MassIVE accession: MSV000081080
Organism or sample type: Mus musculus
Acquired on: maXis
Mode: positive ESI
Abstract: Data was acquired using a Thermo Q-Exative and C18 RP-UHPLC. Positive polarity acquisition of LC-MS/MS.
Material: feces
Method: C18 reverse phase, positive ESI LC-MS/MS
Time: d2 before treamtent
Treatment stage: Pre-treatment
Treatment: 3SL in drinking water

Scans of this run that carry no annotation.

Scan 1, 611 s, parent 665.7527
117.0847 (49)
175.1211 (73)
186.1140 (50)
313.1820 (59)
321.1778 (44)
359.1985 (46)
361.1960 (41)
371.2192 (43)
380.2232 (78)
388.2183 (79)
389.2285 (76)
405.2235 (47)
409.2417 (72)
409.7472 (50)
417.2416 (63)
417.7486 (48)
419.2413 (45)
438.2649 (42)
438.7649 (53)
445.2553 (54)
446.2584 (92)
447.2633 (100)
467.2791 (59)
475.2773 (52)
504.2932 (44)
505.3048 (63)
533.8192 (41)
562.3404 (44)

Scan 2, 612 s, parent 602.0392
117.0824 (66)
175.1201 (45)
215.1290 (26)
313.1747 (51)
342.1918 (40)
351.1989 (37)
351.7002 (27)
371.2115 (46)
380.2176 (57)
389.2208 (100)
390.2192 (27)
400.2311 (36)
408.2233 (26)
409.2369 (88)
409.7382 (42)
429.2551 (26)
438.2534 (93)
438.7571 (36)
447.2609 (69)
467.2696 (50)
467.7726 (40)
495.2905 (27)
496.2950 (49)
503.2841 (26)
505.2925 (39)
525.3032 (32)
554.3305 (28)
563.3317 (50)

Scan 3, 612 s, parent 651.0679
115.0680 (39)
117.0818 (47)
147.0909 (39)
157.0944 (45)
351.2020 (41)
351.7027 (35)
371.2116 (41)
380.2175 (60)
389.2202 (59)
395.2205 (89)
395.7269 (46)
419.2299 (45)
424.2417 (66)
431.2471 (38)
438.2538 (43)
447.2603 (100)
453.2569 (78)
467.2734 (53)
477.2687 (74)
481.2704 (36)
482.2760 (74)
482.7778 (51)
505.2933 (46)
511.2931 (37)
525.3107 (42)
593.3407 (37)
598.8416 (36)
649.3806 (57)

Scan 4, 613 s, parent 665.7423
117.0822 (61)
133.0765 (70)
313.1730 (44)
330.1757 (46)
331.1839 (37)
359.1947 (37)
380.2213 (55)
389.2218 (74)
403.2267 (35)
408.2251 (35)
409.2347 (52)
417.7375 (48)
438.2533 (39)
446.2491 (70)
447.2590 (100)
467.2697 (53)
475.7708 (36)
504.2892 (50)
504.7945 (36)
505.2979 (54)
521.2944 (34)
533.3066 (39)
563.3287 (35)
643.3853 (40)
644.0462 (68)
663.7281 (39)
663.8870 (41)
664.1308 (80)

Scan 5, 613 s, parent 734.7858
175.1202 (31)
186.1092 (29)
233.1572 (23)
273.1625 (23)
313.1762 (24)
345.1800 (23)
389.2226 (33)
396.2077 (45)
438.2552 (30)
447.2599 (32)
454.2487 (31)
467.2760 (25)
468.2622 (23)
505.2943 (44)
512.2830 (30)
541.3069 (30)
563.3367 (30)
599.3364 (25)
621.3719 (24)
679.4106 (27)
687.4071 (46)
688.0725 (42)
711.3984 (32)
730.7532 (25)
731.0913 (100)
731.4306 (61)
731.7627 (59)
732.0940 (27)

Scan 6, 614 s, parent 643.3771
99.0724 (1)
115.0625 (2)
117.0794 (2)
137.0911 (1)
157.0895 (1)
175.1194 (2)
233.1497 (1)
313.1665 (2)
317.1616 (1)
331.1841 (2)
351.1877 (2)
373.1998 (1)
375.2003 (2)
389.2120 (2)
402.2156 (1)
431.2428 (2)
433.2336 (2)
447.2480 (4)
460.2578 (2)
460.7631 (1)
491.2719 (2)
505.2813 (3)
518.2907 (2)
525.2878 (1)
563.3213 (3)
621.3593 (2)
641.8599 (1)
643.3760 (100)

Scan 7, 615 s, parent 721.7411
117.0769 (1)
151.0690 (1)
233.1494 (1)
374.1898 (1)
380.2006 (1)
381.1886 (1)
389.2063 (1)
403.2007 (1)
409.2214 (1)
432.2227 (1)
438.2368 (1)
439.2325 (1)
447.2430 (1)
461.2405 (1)
461.7451 (1)
467.2522 (1)
490.2553 (1)
497.2703 (1)
505.2796 (1)
519.2761 (1)
519.7770 (1)
563.3169 (1)
621.3475 (1)
667.3627 (1)
672.7112 (1)
673.3838 (1)
679.3860 (1)
721.7407 (100)

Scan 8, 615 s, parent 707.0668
117.0773 (1)
133.0732 (1)
343.1716 (1)
389.2055 (1)
430.2282 (1)
431.2330 (1)
447.2501 (1)
448.2490 (1)
477.2496 (1)
482.2592 (1)
497.2629 (1)
504.2592 (1)
505.2791 (2)
563.3201 (1)
658.3713 (1)
658.7020 (2)
675.1117 (1)
675.3665 (1)
679.3856 (1)
681.3733 (1)
707.0667 (100)

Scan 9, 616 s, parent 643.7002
117.0769 (1)
175.1149 (1)
233.1491 (1)
373.1915 (1)
375.1911 (1)
380.2085 (1)
389.2097 (2)
409.2209 (1)
431.7267 (1)
433.2330 (1)
438.2386 (1)
447.2429 (1)
448.2458 (1)
460.2507 (1)
489.2646 (1)
491.2652 (1)
505.2779 (2)
518.2877 (1)
563.3181 (1)
607.3389 (1)
641.8475 (1)
642.0967 (2)
643.6995 (100)

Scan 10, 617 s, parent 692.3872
108.0716 (2)
117.0775 (2)
175.1108 (1)
233.1494 (2)
375.1927 (1)
388.1998 (1)
389.2043 (1)
402.2123 (1)
409.2201 (1)
424.2231 (2)
429.2339 (1)
438.2325 (1)
447.2368 (2)
448.2399 (1)
475.2576 (2)
504.2654 (1)
506.2755 (1)
621.3490 (2)
643.3597 (2)
643.6982 (3)
644.0276 (2)
644.3602 (2)
665.3639 (1)
673.0347 (1)
674.8671 (2)
690.0303 (1)
690.3639 (1)
692.3864 (100)

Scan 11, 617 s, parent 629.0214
108.0709 (3)
115.0582 (2)
117.0771 (3)
175.1117 (2)
186.1038 (2)
371.1957 (2)
380.2056 (3)
389.2062 (3)
390.2116 (2)
409.2145 (3)
429.2293 (2)
438.2400 (3)
438.7394 (2)
447.2383 (5)
448.2398 (1)
467.2534 (3)
467.7541 (2)
487.2612 (2)
496.2752 (2)
496.7788 (2)
505.2774 (4)
563.3105 (3)
621.3455 (4)
627.3378 (5)
629.0193 (100)

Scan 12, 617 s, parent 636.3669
117.0771 (53)
175.1132 (35)
179.0968 (34)
344.1738 (34)
371.1959 (39)
373.1905 (43)
375.1897 (56)
380.2013 (37)
380.7078 (40)
389.2048 (52)
402.2076 (72)
402.7102 (44)
409.2191 (77)
409.7215 (40)
431.2257 (92)
431.7284 (43)
433.2256 (68)
434.2304 (40)
447.2389 (78)
458.2526 (35)
460.2484 (100)
467.2560 (87)
489.7621 (46)
491.2604 (53)
496.2667 (49)
505.2734 (45)
547.3000 (55)
621.3457 (38)

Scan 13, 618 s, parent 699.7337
115.0615 (53)
117.0788 (73)
175.1143 (70)
197.0894 (55)
216.1100 (53)
313.1603 (74)
352.1701 (65)
380.2000 (61)
381.1896 (70)
389.2024 (87)
409.2214 (64)
410.2050 (74)
410.7133 (81)
438.2319 (65)
439.2234 (100)
447.2396 (89)
467.2468 (74)
468.2464 (91)
469.2486 (62)
505.2751 (65)
526.2816 (80)
555.2939 (68)
555.7948 (66)
562.3008 (75)
563.3094 (55)
643.3616 (58)
643.6955 (83)
658.0361 (56)

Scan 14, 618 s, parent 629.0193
117.0778 (1)
175.1117 (1)
186.1012 (1)
233.1462 (1)
313.1636 (1)
331.1699 (1)
371.1977 (1)
380.7043 (1)
389.2039 (4)
409.2179 (2)
438.2379 (1)
438.7370 (2)
447.2400 (1)
467.2556 (1)
505.2770 (2)
563.3087 (1)
621.3481 (2)
627.3431 (1)
629.0198 (100)

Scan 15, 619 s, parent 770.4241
99.0672 (1)
115.0604 (1)
158.9474 (1)
361.1803 (1)
393.2169 (1)
403.1994 (1)
424.7198 (1)
439.2321 (2)
447.2340 (2)
461.2365 (1)
475.2494 (1)
490.2476 (1)
621.3414 (1)
638.3489 (1)
677.3669 (1)
692.3870 (2)
706.7216 (2)
707.0600 (1)
707.3848 (2)
707.7255 (2)
716.0515 (1)
717.0626 (1)
721.3944 (3)
721.7261 (4)
722.0667 (5)
722.3970 (1)
754.4153 (1)
770.4250 (100)

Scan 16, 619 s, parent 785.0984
115.0662 (3)
133.0700 (3)
144.0584 (3)
157.0835 (3)
175.1141 (3)
186.0993 (2)
233.1466 (3)
380.1975 (2)
389.1807 (2)
451.1880 (2)
490.7484 (2)
498.2520 (2)
585.3243 (2)
692.0485 (3)
692.3826 (4)
692.7183 (3)
707.0507 (3)
707.3864 (2)
709.3701 (2)
731.0446 (2)
731.3886 (2)
736.4137 (3)
737.0689 (2)
740.7463 (2)
741.0683 (2)
755.3942 (2)
783.4306 (2)
785.0990 (100)

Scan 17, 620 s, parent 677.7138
99.0705 (1)
108.0713 (2)
115.0623 (2)
117.0766 (2)
175.1150 (1)
291.1903 (1)
332.1732 (1)
351.6813 (2)
361.1813 (1)
389.2071 (2)
409.7208 (2)
419.2138 (1)
424.2228 (1)
438.2291 (2)
453.2375 (2)
477.2458 (1)
482.2537 (2)
563.3178 (1)
629.0132 (1)
641.8455 (1)
658.3682 (2)
664.1151 (1)
674.8638 (3)
675.1107 (6)
675.3636 (3)
675.6046 (2)
675.8583 (1)
677.7120 (100)

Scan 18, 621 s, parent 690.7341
117.0770 (100)
175.1118 (51)
186.1021 (48)
314.1572 (41)
389.2052 (67)
405.1970 (61)
417.2153 (80)
431.2280 (45)
446.2328 (51)
447.2400 (90)
467.2533 (63)
475.7523 (48)
504.2711 (74)
505.2724 (91)
521.2644 (54)
533.2877 (66)
563.3065 (62)
579.2975 (51)
591.3190 (50)
621.3477 (62)
637.3467 (53)
643.3585 (68)
643.6927 (88)
644.0298 (86)
679.3817 (90)
687.0614 (66)
687.3733 (42)
687.7201 (76)

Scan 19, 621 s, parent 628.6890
331.1736 (1)
371.1993 (1)
380.2041 (1)
389.2052 (2)
409.2185 (1)
438.2388 (1)
447.2403 (2)
448.2444 (1)
467.2576 (1)
496.7684 (1)
505.2781 (2)
506.2816 (1)
545.3048 (1)
563.3130 (2)
621.3475 (2)
622.3528 (1)
628.6892 (100)

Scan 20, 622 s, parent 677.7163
117.0783 (1)
175.1126 (1)
186.0996 (1)
351.1891 (1)
389.2048 (1)
409.2178 (1)
419.2102 (1)
424.2235 (1)
438.2390 (1)
447.2385 (2)
467.2535 (1)
482.2570 (1)
496.2715 (1)
505.2767 (1)
511.2741 (1)
511.7845 (1)
535.2878 (1)
563.3129 (1)
593.3210 (1)
621.3458 (1)
628.6864 (1)
629.0151 (1)
629.3541 (1)
629.6906 (1)
651.3560 (1)
674.8705 (1)
675.1194 (2)
677.7162 (100)

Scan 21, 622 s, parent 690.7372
133.0685 (46)
351.1839 (41)
359.1811 (54)
380.2035 (64)
388.1967 (40)
389.2088 (73)
405.1979 (48)
417.7198 (41)
424.2191 (52)
446.2313 (42)
447.2391 (100)
453.2437 (42)
467.2545 (61)
475.2498 (47)
496.2725 (54)
504.2677 (54)
504.7706 (54)
505.2782 (56)
563.3079 (73)
579.3033 (48)
621.3464 (56)
637.3408 (45)
644.0218 (40)
687.0473 (63)
687.3743 (70)
687.7154 (43)

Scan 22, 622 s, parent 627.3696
175.1145 (42)
186.1039 (39)
313.1628 (37)
331.1735 (34)
371.2010 (31)
380.2036 (29)
380.7059 (27)
389.2098 (100)
409.2198 (49)
438.2361 (61)
438.7395 (38)
447.2419 (96)
467.2559 (48)
496.2746 (29)
505.2779 (59)
506.2858 (34)
563.3126 (66)
621.3511 (64)
622.3549 (47)

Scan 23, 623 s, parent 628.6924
117.0780 (1)
175.1130 (1)
313.1679 (1)
331.1723 (1)
351.1840 (1)
380.2061 (1)
389.2116 (2)
390.2123 (1)
409.2229 (1)
438.2410 (1)
438.7428 (1)
447.2446 (2)
467.2555 (1)
496.2787 (1)
505.2808 (2)
525.2914 (1)
563.3160 (2)
564.3246 (1)
621.3509 (2)
622.3572 (1)
628.6927 (100)

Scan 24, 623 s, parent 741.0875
117.0797 (1)
347.1644 (1)
373.1930 (1)
374.1859 (1)
388.2031 (1)
391.1929 (1)
402.2133 (1)
410.2095 (1)
417.2226 (1)
419.2147 (1)
432.2230 (1)
475.7508 (1)
489.2673 (1)
490.2560 (1)
505.2827 (1)
534.4069 (1)
563.3130 (1)
565.2974 (1)
577.3144 (1)
651.3594 (1)
677.3856 (1)
686.7123 (1)
692.0584 (3)
692.3936 (5)
692.7246 (6)
693.0622 (1)
695.3711 (2)
741.0880 (100)

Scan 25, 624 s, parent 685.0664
117.0777 (100)
133.0705 (48)
313.1624 (62)
350.1799 (51)
351.1855 (70)
371.2007 (46)
380.2033 (60)
388.2035 (55)
389.2061 (54)
405.2063 (60)
409.2252 (68)
417.2177 (56)
438.2381 (58)
438.7367 (55)
446.2392 (86)
447.2442 (74)
467.2548 (59)
475.2509 (63)
504.2755 (80)
504.7690 (48)
511.2701 (46)
563.3192 (52)
628.6914 (50)
629.0275 (54)
629.3593 (80)
662.7179 (68)
663.0438 (75)
683.0381 (66)

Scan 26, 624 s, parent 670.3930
117.0792 (62)
175.1134 (45)
197.0956 (39)
313.1644 (40)
342.1793 (45)
351.1849 (42)
361.1834 (60)
366.1900 (58)
380.2051 (72)
389.2089 (55)
395.2054 (63)
409.2226 (45)
419.2137 (39)
424.2263 (60)
424.7277 (43)
438.2376 (88)
447.2431 (100)
453.2468 (77)
467.2580 (58)
467.7609 (48)
482.2637 (52)
505.2793 (47)
511.2787 (39)
511.7853 (41)
593.3274 (44)
598.8301 (42)
628.6907 (73)
629.0349 (46)

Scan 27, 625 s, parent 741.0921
117.0787 (2)
233.1551 (1)
373.1984 (1)
374.1869 (1)
389.2114 (2)
395.2080 (1)
403.2100 (1)
417.2160 (1)
432.2307 (1)
460.7537 (1)
461.7422 (1)
467.2583 (1)
468.2500 (1)
482.2569 (1)
504.2687 (1)
505.2833 (1)
511.2871 (1)
519.2748 (1)
563.3252 (2)
578.3170 (1)
665.3755 (1)
679.3920 (1)
692.0606 (2)
692.3947 (2)
692.7345 (3)
709.4001 (1)
721.7476 (1)
741.0928 (100)

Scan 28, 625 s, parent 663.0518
87.0347 (1)
108.0742 (2)
233.1524 (2)
331.1812 (1)
371.1996 (1)
373.1983 (1)
375.2013 (2)
376.1986 (1)
380.2079 (1)
389.2099 (4)
409.2257 (1)
431.2339 (2)
431.7363 (1)
433.2361 (2)
438.2432 (2)
447.2476 (2)
467.2587 (2)
489.2762 (2)
496.2698 (2)
505.2786 (2)
525.2822 (1)
549.3039 (1)
563.3246 (2)
621.3580 (2)
661.3868 (1)
663.0500 (100)

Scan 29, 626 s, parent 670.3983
117.0789 (45)
175.1138 (40)
186.1049 (38)
233.1495 (35)
361.1863 (88)
366.1951 (62)
371.2060 (37)
373.1986 (34)
380.2085 (36)
389.2131 (44)
395.2059 (49)
395.7175 (39)
402.2172 (46)
409.2267 (49)
419.2201 (66)
424.2316 (78)
424.7310 (36)
433.2393 (45)
438.2442 (80)
447.2453 (75)
453.2486 (69)
467.7644 (40)
477.2530 (35)
482.2687 (100)
489.7780 (38)
496.2818 (55)
628.7047 (37)
629.0298 (36)

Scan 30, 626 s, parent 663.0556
117.0806 (2)
175.1184 (1)
186.1082 (1)
233.1551 (1)
313.1670 (1)
351.1901 (1)
373.1993 (1)
389.2152 (1)
409.2292 (1)
431.2412 (1)
433.2396 (1)
438.2510 (1)
447.2478 (2)
467.2653 (1)
467.7742 (1)
489.2747 (1)
491.2731 (1)
505.2872 (1)
525.2987 (1)
549.3095 (1)
563.3234 (1)
607.3456 (1)
663.0553 (100)

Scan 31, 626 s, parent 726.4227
337.1727 (1)
361.1857 (1)
380.2131 (1)
381.1996 (1)
410.2234 (1)
424.2302 (1)
431.2282 (1)
438.2416 (1)
446.2485 (1)
463.2443 (1)
467.2584 (1)
496.2776 (1)
497.2747 (1)
504.2774 (1)
526.2952 (1)
540.2972 (1)
563.3221 (1)
593.3215 (1)
621.3611 (1)
662.7161 (1)
677.3931 (2)
677.7262 (3)
678.0627 (3)
678.3951 (1)
678.7366 (1)
679.3997 (1)
689.8860 (1)
726.4235 (100)

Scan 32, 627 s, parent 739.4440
319.1440 (27)
331.1795 (25)
389.2119 (43)
402.2170 (30)
432.2254 (42)
432.7343 (26)
433.2401 (26)
438.2446 (29)
447.2521 (25)
461.2466 (34)
468.2527 (24)
490.2734 (28)
505.2830 (42)
519.2834 (26)
525.3023 (23)
577.3221 (22)
606.3339 (23)
621.3603 (32)
662.7198 (22)
679.3931 (24)
692.0673 (29)
692.4048 (36)
692.7410 (29)
735.4135 (21)
735.7532 (50)
736.0892 (53)
736.4157 (100)
737.4324 (26)

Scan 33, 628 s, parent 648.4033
108.0796 (2)
115.0687 (2)
117.0850 (2)
233.1647 (2)
371.2159 (2)
380.2231 (2)
389.2287 (3)
409.2460 (4)
437.2585 (2)
438.2614 (3)
438.7638 (2)
445.2534 (1)
447.2637 (4)
496.3061 (2)
503.2862 (2)
505.3028 (3)
506.3083 (2)
525.3142 (3)
525.8227 (2)
554.8429 (1)
563.3477 (2)
621.3798 (3)
628.7184 (3)
629.0695 (2)
629.3875 (2)
645.6286 (3)
648.4026 (100)

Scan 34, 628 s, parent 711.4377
117.0839 (2)
175.1233 (2)
233.1630 (2)
361.1939 (2)
389.2301 (1)
395.2308 (2)
405.2238 (2)
408.2339 (1)
409.2438 (2)
446.2563 (2)
453.2652 (2)
463.2589 (1)
475.2774 (3)
533.8320 (1)
563.3462 (1)
662.7394 (6)
663.0770 (9)
663.4084 (3)
663.7429 (3)
664.0815 (1)
678.4034 (2)
678.6501 (1)
678.9019 (2)
679.1635 (2)
692.0784 (2)
708.4180 (1)
709.4304 (2)
711.4399 (100)

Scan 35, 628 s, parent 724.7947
177.0988 (39)
186.1116 (41)
380.2221 (39)
389.2295 (47)
409.2400 (41)
409.7395 (39)
410.2337 (50)
438.2633 (56)
439.2494 (65)
439.7513 (44)
447.2669 (51)
449.2478 (40)
460.2737 (45)
468.2719 (55)
489.2942 (37)
497.2866 (66)
555.3217 (35)
563.3442 (44)
677.4156 (69)
677.7515 (85)
678.0848 (64)
678.4232 (46)
678.7530 (39)
681.3974 (56)
721.1064 (54)
721.4413 (48)
721.7758 (63)
722.1088 (100)

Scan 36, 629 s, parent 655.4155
117.0835 (48)
157.0932 (47)
331.1907 (34)
351.2021 (50)
351.7110 (37)
373.2144 (78)
375.2126 (57)
380.2230 (44)
389.2314 (68)
402.2353 (54)
402.7330 (56)
409.2415 (55)
409.7453 (40)
431.2536 (100)
431.7577 (47)
433.2513 (36)
438.2611 (60)
438.7651 (53)
447.2694 (49)
460.2716 (58)
467.2797 (96)
489.2932 (79)
491.2917 (37)
505.3042 (50)
518.3126 (56)
525.8275 (40)
547.3245 (34)
653.3895 (60)

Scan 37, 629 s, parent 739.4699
117.0835 (27)
151.0743 (45)
177.1059 (27)
331.1935 (27)
351.1986 (24)
374.2045 (22)
377.1909 (27)
389.2309 (23)
400.2345 (25)
403.2248 (38)
409.2417 (32)
432.2460 (33)
447.2685 (34)
491.2830 (23)
505.3044 (34)
549.3262 (23)
607.3709 (28)
621.3782 (22)
679.4203 (38)
692.4368 (30)
696.7637 (23)
735.7802 (86)
736.1146 (67)
736.4464 (100)
736.7721 (28)
737.1052 (34)
737.1905 (30)
737.4489 (40)

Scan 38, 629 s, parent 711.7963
233.1681 (1)
347.1912 (1)
359.2136 (1)
387.2237 (1)
388.2329 (1)
389.2383 (1)
409.2563 (1)
417.2552 (1)
424.2537 (1)
438.2792 (1)
446.2737 (1)
447.2748 (1)
460.2863 (1)
463.2730 (1)
475.2897 (1)
496.3150 (1)
505.3184 (1)
533.3308 (1)
533.8420 (1)
563.3601 (1)
621.4025 (1)
662.7657 (2)
663.1003 (2)
663.4333 (2)
663.7670 (1)
664.1047 (1)
679.4415 (1)
711.7968 (100)

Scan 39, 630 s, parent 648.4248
108.0813 (1)
186.1165 (1)
313.1895 (1)
331.2018 (2)
371.2290 (1)
380.2342 (1)
389.2393 (2)
409.2557 (1)
409.7602 (1)
438.2774 (2)
438.7769 (1)
447.2810 (2)
448.2892 (1)
467.2982 (1)
467.8000 (1)
496.3139 (1)
505.3259 (2)
525.3318 (1)
563.3636 (2)
564.3597 (1)
621.4006 (1)
622.4088 (1)
645.6541 (2)
645.9078 (2)
646.5462 (1)
648.4245 (100)

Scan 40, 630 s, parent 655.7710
117.0876 (77)
233.1740 (37)
313.1929 (53)
342.7099 (38)
371.2268 (39)
373.2260 (50)
375.2247 (63)
389.2418 (60)
402.2475 (81)
409.2554 (98)
409.7586 (51)
431.2686 (67)
433.2708 (84)
438.2767 (100)
438.7790 (53)
447.2844 (85)
460.2843 (47)
467.3003 (63)
467.8003 (46)
489.3048 (62)
496.3135 (43)
505.3231 (54)
518.3284 (47)
563.3607 (46)
607.3908 (38)
621.3979 (39)
653.1529 (45)
653.7584 (71)

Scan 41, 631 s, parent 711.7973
103.0737 (1)
117.0871 (1)
133.0826 (1)
175.1267 (1)
359.2154 (1)
389.2433 (1)
405.2345 (1)
409.2536 (1)
417.2562 (1)
446.2722 (1)
447.2820 (1)
467.3020 (1)
475.2938 (1)
489.3023 (1)
504.3091 (1)
505.3167 (1)
533.3327 (1)
563.3620 (1)
579.3605 (1)
621.4033 (1)
662.7609 (1)
663.0978 (2)
663.4326 (1)
663.7693 (1)
678.6712 (1)
711.7971 (100)

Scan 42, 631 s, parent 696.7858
108.0808 (2)
117.0861 (3)
157.0967 (2)
175.1299 (3)
230.1468 (2)
244.1597 (2)
255.1541 (2)
313.1885 (3)
331.1997 (3)
389.2383 (2)
409.2577 (2)
424.2582 (3)
438.2739 (3)
460.2928 (3)
482.3045 (3)
506.3272 (2)
511.8251 (2)
582.3641 (2)
648.0859 (6)
648.4218 (7)
648.7549 (8)
649.0923 (3)
649.4183 (2)
651.4074 (2)
656.6580 (3)
680.4377 (2)
693.7903 (2)
696.7856 (100)

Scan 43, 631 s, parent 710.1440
115.0726 (22)
371.2283 (30)
373.2271 (25)
380.2367 (19)
388.2330 (46)
389.2412 (33)
405.2336 (26)
409.2567 (25)
438.2727 (24)
447.2792 (53)
467.2951 (24)
475.2917 (32)
475.7952 (21)
504.3123 (27)
505.3247 (35)
533.3298 (29)
562.3616 (19)
621.4037 (33)
637.3987 (27)
662.7640 (100)
663.0999 (83)
663.4338 (64)
663.7665 (20)
679.4443 (31)
695.4379 (19)
706.7870 (19)
707.1235 (29)
707.4575 (20)

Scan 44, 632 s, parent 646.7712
117.0874 (30)
157.0970 (36)
175.1289 (26)
313.1874 (39)
331.1999 (46)
380.2337 (58)
380.7347 (26)
389.2423 (56)
409.2560 (74)
409.7620 (31)
429.2706 (27)
438.2756 (73)
438.7811 (36)
447.2803 (100)
448.2795 (46)
467.2930 (73)
467.7989 (40)
496.3167 (39)
496.8210 (37)
505.3205 (43)
506.3241 (29)
525.8359 (28)
563.3615 (43)
621.3990 (64)

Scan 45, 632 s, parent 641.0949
117.0878 (55)
157.0968 (25)
175.1283 (30)
313.1917 (32)
331.2005 (46)
342.2090 (36)
351.2131 (35)
371.2307 (31)
380.2352 (45)
380.7378 (38)
389.2403 (56)
409.2549 (100)
409.7593 (25)
410.2561 (26)
438.2766 (72)
438.7770 (41)
447.2830 (76)
467.2972 (57)
467.8037 (43)
468.3018 (28)
496.3156 (51)
496.8213 (30)
505.3218 (43)
525.3375 (30)
554.3555 (39)
563.3629 (38)
603.3888 (30)
621.4029 (27)

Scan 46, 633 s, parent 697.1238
157.0995 (1)
175.1297 (1)
313.1900 (1)
331.2005 (1)
366.2209 (1)
380.2333 (1)
380.7361 (1)
389.2428 (1)
395.2469 (1)
395.7384 (2)
409.2528 (1)
409.7644 (1)
419.2549 (1)
424.7671 (1)
438.2790 (1)
447.2845 (1)
453.2789 (1)
477.2902 (1)
482.3079 (1)
482.8025 (1)
505.3231 (1)
621.4040 (1)
648.0930 (2)
648.4238 (3)
648.7622 (1)
649.0994 (1)
679.4445 (1)
697.1246 (100)

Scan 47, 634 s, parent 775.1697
175.1298 (1)
177.1119 (1)
278.1533 (1)
337.6984 (2)
371.2288 (1)
380.2483 (2)
419.2501 (2)
482.8044 (2)
519.3213 (2)
599.3674 (1)
648.0859 (1)
657.4411 (1)
696.7796 (2)
697.1212 (2)
711.4628 (3)
712.1289 (1)
712.4619 (2)
722.1404 (1)
726.1408 (4)
726.2101 (1)
726.4699 (7)
726.8040 (6)
727.1422 (2)
728.4582 (1)
737.4896 (2)
756.1580 (2)
769.5012 (2)
775.1724 (100)

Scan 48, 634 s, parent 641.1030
117.0889 (26)
175.1310 (30)
186.1213 (32)
233.1712 (28)
313.1940 (38)
331.2060 (30)
342.2118 (36)
351.2211 (26)
351.7247 (23)
371.2340 (24)
380.2389 (49)
380.7404 (41)
389.2454 (66)
409.2614 (78)
409.7608 (42)
438.2802 (54)
438.7825 (46)
447.2873 (100)
467.3025 (64)
467.8047 (42)
487.3198 (25)
496.3192 (61)
496.8244 (36)
505.3271 (51)
516.3383 (27)
525.3412 (34)
545.3570 (24)
563.3687 (27)

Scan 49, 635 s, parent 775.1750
115.0734 (1)
157.1190 (1)
221.1381 (1)
259.1532 (1)
389.2445 (1)
409.2589 (1)
410.2626 (1)
417.2608 (1)
438.7812 (1)
439.2701 (1)
452.7684 (1)
454.2719 (1)
460.2873 (1)
496.3243 (1)
496.8305 (1)
505.3266 (2)
511.3189 (1)
570.3450 (1)
662.7563 (2)
665.4258 (1)
696.7933 (1)
697.1273 (2)
697.4579 (1)
711.4689 (1)
726.1388 (3)
726.4774 (3)
726.8042 (2)
775.1761 (100)

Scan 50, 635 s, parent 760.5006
101.0963 (1)
129.0866 (1)
366.2188 (1)
388.2350 (2)
389.2387 (1)
395.2493 (1)
417.2595 (1)
424.7687 (1)
439.2695 (1)
447.2820 (1)
453.2867 (2)
467.2981 (1)
475.2906 (1)
482.3008 (1)
540.3486 (2)
648.0859 (2)
648.4243 (1)
648.7634 (2)
696.7926 (2)
697.1223 (3)
711.4666 (4)
711.8026 (9)
712.1366 (8)
712.4740 (4)
712.8022 (3)
726.4690 (1)
737.5052 (1)
760.5005 (100)

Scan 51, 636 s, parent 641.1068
117.0889 (35)
157.1021 (29)
175.1318 (44)
186.1216 (31)
233.1737 (38)
313.1948 (61)
331.2046 (32)
351.2202 (31)
371.2372 (32)
380.2416 (54)
380.7426 (46)
389.2476 (100)
409.2623 (87)
409.7639 (58)
438.2824 (95)
438.7847 (37)
447.2902 (81)
458.3016 (27)
467.3026 (68)
467.8091 (29)
496.3254 (77)
496.8238 (36)
505.3283 (39)
525.3448 (48)
554.3680 (30)
563.3771 (28)
603.4047 (27)
621.4124 (37)
